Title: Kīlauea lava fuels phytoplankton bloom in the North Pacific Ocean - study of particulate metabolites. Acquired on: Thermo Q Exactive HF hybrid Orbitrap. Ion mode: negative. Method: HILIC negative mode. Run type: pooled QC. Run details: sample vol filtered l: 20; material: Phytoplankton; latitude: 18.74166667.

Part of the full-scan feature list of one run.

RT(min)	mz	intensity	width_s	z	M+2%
10.38	383.1154	3.2e4	9	-	-
10.38	228.0701	3.2e4	10	-	-
10.38	98.0236	3.1e4	24	-	-
10.41	132.0556	6.6e4	5	-	-
10.41	120.0556	5.8e4	5	-	-
10.41	91.0290	5.4e4	7	-	-
10.41	109.0397	4.7e4	11	-	-
10.41	412.8257	2.7e4	20	-	-
10.41	191.0193	2.5e4	10	-	-
10.43	160.0274	6.6e4	16	-	-
10.44	158.0075	2.4e4	11	-	-
10.46	214.0813	2.8e4	14	-	-
10.46	111.0189	2.5e4	6	-	-
10.46	110.0349	2.0e4	6	-	-
10.48	239.1401	3.0e4	22	-	-
10.48	225.8129	2.4e4	11	-	-
10.48	155.9460	2.2e4	6	-	-
10.48	176.8360	2.1e4	8	-	-
10.49	348.8766	2.8e4	9	-	-
10.51	287.1254	2.9e5	11	1	-
10.51	211.0012	5.1e4	11	-	-
10.51	225.0170	5.1e4	8	-	-
10.51	250.1452	2.9e4	13	-	-
10.51	140.0707	2.8e4	8	-	-
10.51	222.9699	2.3e4	6	-	-
10.51	63.9914	1.7e4	6	-	-
10.52	168.0176	1.3e5	6	-	-
10.52	71.0126	9.3e4	11	-	-
10.52	124.0142	7.3e4	6	-	-
10.52	210.0900	3.3e4	6	-	-
10.52	393.2783	2.0e4	6	-	-
10.54	115.0027	1.7e5	10	-	-
10.54	283.1304	9.8e4	10	-	-
10.54	281.0881	5.6e4	7	-	-
10.54	407.0007	5.6e4	9	-	-
10.54	323.1022	4.0e4	11	-	-
10.55	265.1198	5.6e4	10	-	-
10.55	260.9444	2.8e4	5	-	-
10.55	166.0128	2.7e4	8	-	-
10.57	327.1204	3.3e5	9	1	6
10.57	191.0557	3.2e4	12	-	-
10.57	79.9561	2.9e4	8	-	-
10.57	156.8948	2.9e4	31	-	-
10.57	128.8142	2.4e4	9	-	-
10.58	149.0448	7.5e4	9	-	-
10.58	128.8643	3.8e4	7	-	-
10.58	224.0696	2.6e4	7	-	-
10.58	102.0550	2.3e4	10	-	-
10.60	166.0173	2.8e4	6	-	-
10.60	130.8105	2.1e4	5	-	-
10.60	132.8572	2.1e4	6	-	-
10.62	89.9685	1.5e5	11	-	-
10.62	144.9909	2.3e4	7	-	-
10.63	338.9664	2.6e5	7	1	70
10.63	398.9096	4.0e4	7	-	-
10.63	318.7203	3.7e4	18	-	-
10.63	130.5033	3.3e4	8	-	-
10.63	396.9126	3.1e4	7	-	-
10.63	239.0037	2.8e4	5	-	-
10.63	128.5147	2.7e4	8	-	-
10.63	130.9562	2.3e4	13	-	-
10.65	302.9898	1.6e5	8	1	46
10.65	260.0780	1.1e5	8	-	-
10.65	342.9609	5.8e4	6	-	-
10.65	237.0616	4.6e4	6	-	-
10.65	500.9890	3.3e4	10	-	-
10.65	622.9984	3.1e4	7	-	-
10.66	837.3416	4.9e4	8	-	-
10.68	460.9940	4.4e4	5	-	-
10.68	835.3468	3.6e4	6	-	-
10.68	174.9532	3.1e4	7	-	-
10.68	801.3432	3.0e4	7	-	-
10.68	100.9248	2.9e4	12	-	-
10.68	588.6610	2.1e4	6	-	-
10.68	146.9662	2.0e4	6	-	-
10.68	728.0076	1.8e4	6	-	-
10.68	544.4921	1.8e4	5	-	-
10.68	193.8132	1.6e4	7	-	-
10.70	74.9390	2.0e5	22	-	-
10.70	160.0608	1.4e5	9	-	-
10.70	184.0069	1.2e5	41	-	-
10.70	123.9483	1.1e5	9	-	-
10.70	499.6570	7.1e4	6	-	-
10.70	783.0068	4.9e4	7	1	-
10.70	517.9910	4.8e4	7	-	-
10.70	693.3373	4.6e4	13	-	-
10.70	185.0119	4.4e4	7	-	-
10.70	171.0293	4.2e4	7	-	-
10.70	489.4925	4.1e4	6	-	-
10.70	836.6760	3.9e4	8	3	-
10.70	515.9931	3.7e4	7	-	-
10.70	327.4863	3.7e4	8	-	-
10.70	407.9892	2.9e4	9	-	-
10.70	624.9952	2.4e4	7	-	-
10.70	676.9994	2.3e4	7	-	-
10.70	697.3303	2.2e4	11	-	-
10.70	840.6691	2.0e4	7	-	-
10.71	195.9758	3.1e5	10	-	-
10.71	193.9787	2.2e5	12	-	-
10.71	144.9691	1.4e5	9	-	-
10.71	838.0076	9.1e4	7	1	65
10.71	99.0077	8.6e4	7	-	-
10.71	330.4820	8.0e4	9	-	-
10.71	836.0108	7.5e4	7	1	-
10.71	462.9906	6.1e4	8	-	-
10.71	197.9576	5.5e4	29	-	-
10.71	356.9838	5.3e4	9	-	-
10.71	303.9803	5.3e4	8	-	-
10.71	464.9877	3.8e4	10	-	-
10.71	142.0501	3.8e4	8	-	-
10.71	199.9700	3.7e4	18	-	-
10.71	199.9537	3.6e4	26	-	-
10.71	357.9825	3.1e4	11	-	-
10.71	678.9970	2.9e4	7	-	-
10.71	802.6717	2.8e4	7	-	-
10.71	839.3394	2.8e4	11	-	-
10.71	597.4955	2.7e4	12	-	-
10.71	358.9808	2.4e4	7	-	-
10.71	144.9910	2.1e4	5	-	-
10.71	168.0297	2.0e4	10	-	-
10.71	598.4937	1.9e4	8	-	-
10.73	89.9685	2.7e5	8	-	-
10.73	125.9455	1.1e5	7	-	-
10.73	328.4847	7.1e4	10	-	-
10.73	108.9187	6.2e4	10	-	-
10.73	838.6736	6.2e4	13	-	-
10.73	355.9851	6.1e4	10	-	-
10.73	497.6607	5.3e4	8	-	-
10.73	354.9864	5.2e4	8	-	-
10.73	91.9656	4.6e4	11	-	-
10.73	498.3273	4.4e4	5	-	-
10.73	246.9825	4.3e4	8	-	-
10.73	409.9868	4.2e4	7	-	-
10.73	250.9767	4.0e4	8	-	-
10.73	696.0000	3.8e4	10	-	-
10.73	437.4871	2.6e4	7	-	-
10.73	835.0121	2.5e4	7	-	-
10.73	784.3391	2.3e4	7	-	-
10.73	492.4880	1.9e4	9	-	-
10.74	99.9247	2.1e5	31	-	-
10.74	197.9728	1.6e5	10	-	-
10.74	329.4833	7.2e4	14	-	-
10.74	301.9830	6.8e4	10	-	-
10.74	498.9915	6.6e4	11	-	-
10.74	106.9217	6.3e4	10	-	-
10.74	694.6678	5.2e4	9	-	-
10.74	331.4805	4.9e4	9	-	-
10.74	695.3347	4.4e4	8	-	-
10.74	785.0053	4.2e4	8	-	-
10.74	658.6675	4.0e4	10	-	-
10.74	461.9925	3.9e4	8	-	-
10.74	291.2101	3.6e4	10	-	-
10.74	267.1112	3.5e4	6	-	-
10.74	596.4978	3.3e4	8	-	-
10.74	500.3227	3.1e4	7	-	-
10.74	383.4851	3.0e4	7	-	-
10.74	595.4989	2.9e4	7	-	-
10.76	288.1039	6.0e4	8	-	-
10.76	95.9191	2.2e4	9	-	-
10.77	236.1141	2.6e5	7	-	-
10.77	179.0557	4.4e4	6	-	-
10.79	198.9540	3.3e5	47	-	-
10.79	150.8598	2.8e5	47	-	-
10.79	286.1068	2.1e5	9	-	-
10.79	310.9027	2.0e5	3	-	-
10.79	165.0398	1.3e5	16	-	-
10.79	118.0500	7.7e4	7	-	-
10.79	349.1148	7.5e4	8	-	-
10.79	259.9213	5.9e4	7	-	-
10.79	273.1209	5.0e4	17	-	-
10.79	152.8559	4.9e4	40	-	-
10.79	94.9299	2.8e4	18	-	-
10.80	106.0400	3.4e5	6	-	-
10.80	172.8411	3.3e5	3	-	-
10.80	174.0766	2.8e5	13	-	-
10.80	217.0297	2.4e5	18	-	-
10.80	233.9243	2.4e5	3	-	-
10.80	114.9193	2.3e5	5	-	-
10.80	234.9218	1.8e5	3	-	-
10.80	332.9166	1.7e5	3	-	-
10.80	138.9201	1.6e5	5	-	-
10.80	209.9340	1.5e5	5	-	-
10.80	72.9919	9.0e4	13	-	-
10.80	93.0333	7.4e4	4	-	-
10.80	355.8385	4.6e4	13	-	-
10.82	199.8048	2.8e5	4	-	-
10.82	112.9845	2.6e5	69	-	-
10.82	60.9831	2.4e5	4	-	-
10.82	166.8346	2.4e5	4	-	-
10.82	159.9047	2.1e5	3	-	-
10.82	94.9560	2.0e5	19	-	-
10.82	162.8384	1.9e5	3	-	-
10.82	110.9335	1.7e5	19	-	-
10.82	170.9132	1.4e5	4	-	-
10.82	61.1144	1.2e5	4	-	-
10.82	60.8694	1.1e5	4	-	-
10.82	168.9159	1.1e5	6	-	-
10.82	68.9946	9.7e4	58	-	-
10.82	132.0558	9.1e4	10	-	-
10.82	138.8745	9.1e4	3	-	-
10.82	107.0352	8.9e4	9	-	-
10.82	137.8909	7.1e4	6	-	-
10.82	168.8317	6.2e4	6	-	-
10.82	211.9311	5.1e4	6	-	-
10.82	118.8960	5.1e4	16	-	-
10.82	159.8446	4.3e4	5	-	-
10.82	173.0816	3.4e4	5	-	-
10.83	135.8939	2.1e5	6	-	-
10.83	114.9352	1.5e5	22	-	-
10.83	140.9183	1.3e5	48	-	-
10.83	173.8282	1.2e5	11	-	-
10.83	172.8298	1.1e5	11	-	-
10.83	87.0076	1.0e5	6	-	-
10.83	257.9395	8.1e4	12	-	-
10.83	122.9512	5.2e4	11	-	-
10.83	259.9360	3.9e4	7	-	-
10.85	117.0183	2.2e5	48	-	-
10.85	166.9274	1.5e5	32	-	-
10.85	345.1309	1.4e5	12	-	-
10.85	176.8168	1.3e5	15	-	-
10.85	168.8357	1.1e5	15	-	-
10.85	60.9567	1.1e5	5	-	-
10.85	150.9497	1.0e5	28	-	-
10.85	84.0079	9.7e4	24	-	-
10.85	180.8125	8.5e4	15	-	-
10.85	224.9186	8.4e4	9	-	-
10.85	168.9245	8.2e4	20	-	-
10.85	131.0341	7.4e4	16	-	-
10.85	357.8360	6.6e4	4	-	-
10.85	171.1021	5.8e4	7	-	-
10.85	116.8982	5.1e4	7	-	-
10.85	210.9376	4.8e4	9	-	-
10.85	136.9315	4.6e4	9	-	-
10.85	98.9058	4.5e4	7	-	-
10.87	114.9007	2.1e5	27	-	-
10.87	178.8147	1.8e5	20	-	-
10.87	60.9672	1.6e5	7	-	-
10.87	170.8326	1.6e5	20	-	-
10.87	120.9538	1.4e5	11	-	-
10.87	251.0776	1.1e5	10	-	-
10.87	222.7909	7.7e4	45	-	-
10.87	152.9470	6.6e4	23	-	-
10.88	60.8695	2.2e5	4	-	-
10.88	129.0184	1.8e5	9	-	-
10.88	142.9164	1.6e5	44	-	-
10.88	116.8989	8.5e4	11	-	-
10.88	250.1452	5.6e4	6	-	-
10.88	109.0397	4.8e4	12	-	-
10.88	239.1065	4.6e4	5	-	-
10.88	161.0450	4.4e4	8	-	-
10.88	167.0568	4.4e4	4	-	-
10.88	239.1130	4.3e4	9	-	-
10.88	211.7866	3.7e4	7	-	-
10.90	85.0284	1.3e5	20	-	-
10.90	163.0428	1.1e5	12	-	-
10.90	301.1411	8.1e4	13	-	-
10.90	61.0059	5.8e4	9	-	-
10.90	98.0237	5.6e4	20	-	-
10.90	208.9497	5.2e4	6	-	-
10.90	130.9827	3.0e4	6	-	-
10.91	171.8308	3.3e5	11	-	-
10.91	182.9050	7.4e4	6	-	-
10.91	240.8960	5.3e4	12	-	-
10.91	207.9531	4.2e4	7	-	-
10.93	115.0391	1.5e5	17	-	-
10.93	215.7810	7.2e4	6	-	-
10.93	77.9684	6.1e4	12	-	-
10.93	228.0701	5.4e4	8	-	-
10.93	176.8428	4.0e4	12	-	-
10.94	61.1146	2.7e5	9	-	-
10.94	235.0822	1.2e5	8	-	-
10.94	149.0712	7.6e4	8	-	-
10.94	82.9530	5.5e4	15	-	-
10.96	88.0029	1.1e5	33	-	-
10.96	93.9596	9.1e4	13	-	-
10.96	117.0398	8.9e4	50	-	-
10.96	60.9743	8.5e4	5	-	-
10.96	149.9619	4.5e4	8	-	-
10.97	132.9834	2.9e5	20	-	-
10.97	239.1403	8.9e4	9	-	-
10.99	88.0393	1.6e5	7	-	-
10.99	260.9807	1.2e5	11	-	-
10.99	95.9750	8.2e4	7	-	-
10.99	164.9388	7.3e4	20	-	-
11.00	91.0581	3.0e5	8	-	-
11.00	61.0170	2.4e5	12	-	-
11.00	61.0094	1.0e5	24	-	-
11.00	94.9630	7.1e4	14	-	-
11.00	174.9405	6.6e4	24	-	-
11.02	195.0507	1.4e5	7	-	-
11.02	60.9794	9.5e4	15	-	-
11.03	60.8696	2.9e5	6	-	-
11.03	214.0812	1.6e5	16	-	-
11.03	227.7507	1.0e5	17	-	-
11.03	154.0615	9.4e4	13	-	-
11.03	258.9827	8.8e4	17	-	-
11.03	195.9055	7.9e4	20	-	-
11.03	405.0609	4.8e4	10	-	-
11.07	143.1069	3.0e5	20	-	-
11.07	221.0665	9.6e4	10	-	-
11.07	240.8709	7.0e4	19	-	-
11.07	810.1267	6.1e4	8	-	-
11.10	79.9562	2.6e5	14	-	-
11.10	250.1452	6.2e4	17	-	-
11.10	239.1402	5.8e4	23	-	-
11.11	114.9352	2.7e5	20	-	-
11.11	91.0210	2.2e5	34	-	-
11.11	171.0058	1.3e5	11	-	-
11.11	224.9188	7.9e4	10	-	-
11.11	176.9563	7.2e4	14	-	-
11.13	61.1146	3.3e5	12	-	-
11.13	133.0174	8.7e4	50	-	-
11.13	130.0274	7.9e4	11	-	-
11.13	155.9997	6.3e4	8	-	-
11.15	178.0365	6.7e4	8	-	-
11.15	127.0253	6.6e4	6	-	-
11.16	92.9269	2.2e5	4	-	-
11.16	112.9221	1.9e5	4	-	-
11.16	94.9240	1.8e5	5	-	-
11.16	288.9095	1.4e5	8	-	-
11.16	292.0729	9.5e4	7	-	-
11.16	242.0800	9.1e4	8	-	-
11.16	78.9579	5.1e4	7	-	-
11.16	135.0444	4.3e4	13	-	-
11.18	107.0492	7.3e4	47	-	-
11.18	318.0967	6.8e4	8	-	-
11.18	143.0705	6.0e4	6	-	-
11.19	60.9664	1.7e5	24	-	-
11.21	94.9631	8.8e4	15	-	-
11.22	61.0270	1.7e5	35	-	-
11.24	61.1147	3.4e5	6	-	-
11.24	60.8694	3.3e5	12	-	-
11.24	214.0800	1.9e5	43	-	-
11.27	60.9788	9.0e4	19	-	-
11.27	61.0102	8.4e4	20	-	-
11.27	116.8989	7.3e4	31	-	-
11.27	129.0547	7.2e4	35	-	-
11.27	112.9220	6.2e4	5	-	-
11.27	72.9919	6.1e4	11	-	-
11.27	212.8344	4.9e4	15	-	-
11.29	114.9352	2.5e5	8	-	-
11.29	77.9685	8.7e4	14	-	-
11.29	224.9187	7.2e4	6	-	-
11.29	103.9979	6.7e4	33	-	-
11.29	272.9247	5.9e4	13	-	-
11.29	161.0450	5.8e4	8	-	-
11.29	214.8327	4.8e4	15	-	-
11.30	214.0818	2.0e5	6	-	-
11.30	227.7487	1.1e5	17	-	-
11.30	92.0494	7.7e4	42	-	-
11.30	168.9245	6.8e4	15	-	-
11.30	98.0237	6.6e4	18	-	-
11.30	137.9397	5.6e4	14	-	-
11.32	61.0359	1.4e5	34	-	-
11.32	61.0039	9.4e4	10	-	-
11.32	173.9569	6.0e4	20	-	-
11.32	228.0703	5.5e4	14	-	-
11.33	60.9571	1.6e5	15	-	-
11.33	164.9388	8.0e4	19	-	-
11.33	173.8282	7.7e4	13	-	-
11.33	207.9531	7.6e4	17	-	-
11.33	111.0190	7.6e4	35	-	-
11.35	213.7836	8.7e4	25	-	-
11.35	191.9754	6.1e4	28	-	-
11.35	192.9719	5.4e4	12	-	-
11.37	61.0092	1.1e5	6	-	-
11.37	208.9497	8.0e4	26	-	-
11.38	75.0076	1.8e5	44	-	-
11.38	127.0504	1.0e5	13	-	-
11.38	174.9406	9.6e4	12	-	-
11.38	82.9530	5.2e4	16	-	-
11.40	114.9351	2.4e5	7	-	-
11.40	60.9669	2.0e5	13	-	-
11.40	321.0499	1.4e5	12	-	-
11.40	172.9764	6.4e4	14	-	-
11.41	110.9335	6.9e4	14	-	-
11.41	99.0441	5.1e4	10	-	-
11.43	145.0135	4.6e4	10	-	-
11.45	61.1146	3.5e5	8	-	-
11.45	60.8694	2.8e5	4	-	-
11.45	140.9648	6.4e4	7	-	-
11.46	103.9979	9.5e4	5	-	-
11.46	233.1546	8.3e4	28	-	-
11.46	330.8622	7.0e4	23	-	-
11.46	176.9562	7.0e4	10	-	-
11.46	238.8702	6.5e4	7	-	-
11.48	252.8844	2.0e5	55	-	-
11.48	89.0233	1.0e5	37	-	-
11.48	363.0102	9.6e4	11	-	-
11.48	237.8714	5.0e4	9	-	-
11.49	91.0290	1.2e5	10	-	-
11.49	332.8600	8.2e4	23	-	-
11.49	128.0343	7.8e4	12	-	-
11.49	157.0503	5.6e4	13	-	-
11.49	150.9587	4.9e4	9	-	-
11.51	191.0557	3.1e5	10	-	-
11.51	95.9791	2.5e5	70	-	-
11.51	254.8823	1.9e5	71	-	-
11.51	288.9094	1.2e5	23	-	-
11.51	61.0042	1.1e5	15	-	-
